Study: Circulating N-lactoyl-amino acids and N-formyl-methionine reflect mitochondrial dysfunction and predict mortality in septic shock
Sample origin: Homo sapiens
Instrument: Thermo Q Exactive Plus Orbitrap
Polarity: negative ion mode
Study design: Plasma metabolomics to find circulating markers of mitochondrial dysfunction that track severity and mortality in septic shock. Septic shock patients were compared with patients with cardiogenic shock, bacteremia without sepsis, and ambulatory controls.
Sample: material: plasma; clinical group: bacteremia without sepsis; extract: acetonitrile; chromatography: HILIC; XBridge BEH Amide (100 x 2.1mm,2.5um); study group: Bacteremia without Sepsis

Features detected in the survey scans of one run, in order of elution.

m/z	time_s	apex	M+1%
113.061	278	4.2e4	-
322.009	278	4.1e4	-
372.097	278	3.1e4	-
324.094	278	3.1e4	-
145.062	278	2.9e4	-
186.077	278	2.7e4	-
302.948	278	2.7e4	-
192.088	278	2.6e4	-
114.980	278	2.3e4	-
130.974	280	6.7e5	-
181.009	280	5.6e5	-
99.007	280	5.5e5	-
176.093	280	4.8e5	8
246.981	280	3.6e5	-
172.958	280	2.6e5	-
94.981	280	2.4e5	-
204.971	280	2.2e5	-
100.986	280	1.8e5	-
173.057	280	1.6e5	-
263.012	280	1.4e5	-
328.984	280	1.1e5	-
182.989	280	9.9e4	-
164.978	280	9.5e4	-
262.955	280	9.5e4	-
222.937	280	9.4e4	-
305.023	280	8.4e4	-
132.970	280	7.5e4	-
154.062	280	7.3e4	-
220.945	280	6.3e4	-
326.125	280	5.9e4	-
196.994	280	5.8e4	-
345.016	280	5.5e4	-
332.145	280	4.6e4	-
178.072	280	4.5e4	-
368.977	280	4.4e4	-
142.996	280	4.4e4	-
210.077	280	4.4e4	-
304.940	280	4.2e4	-
410.987	280	4.0e4	-
192.030	280	3.8e4	-
154.947	280	3.7e4	-
232.979	280	3.4e4	-
76.970	280	3.3e4	-
144.975	280	3.2e4	-
320.971	280	3.2e4	-
80.012	280	3.2e4	-
344.958	280	3.0e4	-
299.098	280	2.8e4	-
76.959	280	2.3e4	-
128.010	280	2.3e4	-
221.951	281	8.4e4	-
213.113	281	4.9e4	-
368.020	282	1.4e5	-
321.057	282	4.9e4	-
326.009	282	4.5e4	-
225.088	282	2.8e4	-
244.006	283	2.2e5	-
286.017	283	2.0e5	-
266.014	283	1.9e5	-
226.058	283	1.5e5	-
225.996	283	8.4e4	-
142.087	283	8.0e4	-
261.972	283	7.1e4	-
198.001	283	6.9e4	-
491.038	283	6.4e4	-
551.059	283	6.3e4	-
428.041	283	5.0e4	-
106.986	283	4.3e4	-
259.980	283	3.4e4	-
173.094	283	3.2e4	-
403.122	285	1.6e5	-
199.098	285	1.3e5	-
201.113	285	7.3e4	-
504.132	285	7.1e4	-
199.072	285	3.7e4	-
171.041	286	3.4e5	-
468.171	286	2.9e5	-
202.049	286	6.1e4	-
795.130	286	5.7e4	-
407.070	286	5.2e4	-
472.031	286	4.4e4	-
238.025	286	3.9e4	-
301.991	286	3.5e4	-
294.993	286	3.2e4	-
272.063	286	3.1e4	-
82.954	287	6.8e5	-
797.096	287	5.7e5	32
403.027	287	4.8e5	11
385.088	287	4.8e5	15
608.048	287	4.2e5	18
214.102	287	2.9e5	-
262.069	287	2.9e5	14
122.000	287	2.2e5	-
322.065	287	2.0e5	-
590.109	287	1.9e5	22
305.039	287	1.6e5	-
166.003	287	1.6e5	-
813.070	287	1.5e5	40
673.192	287	1.4e5	-
267.010	287	1.2e5	-
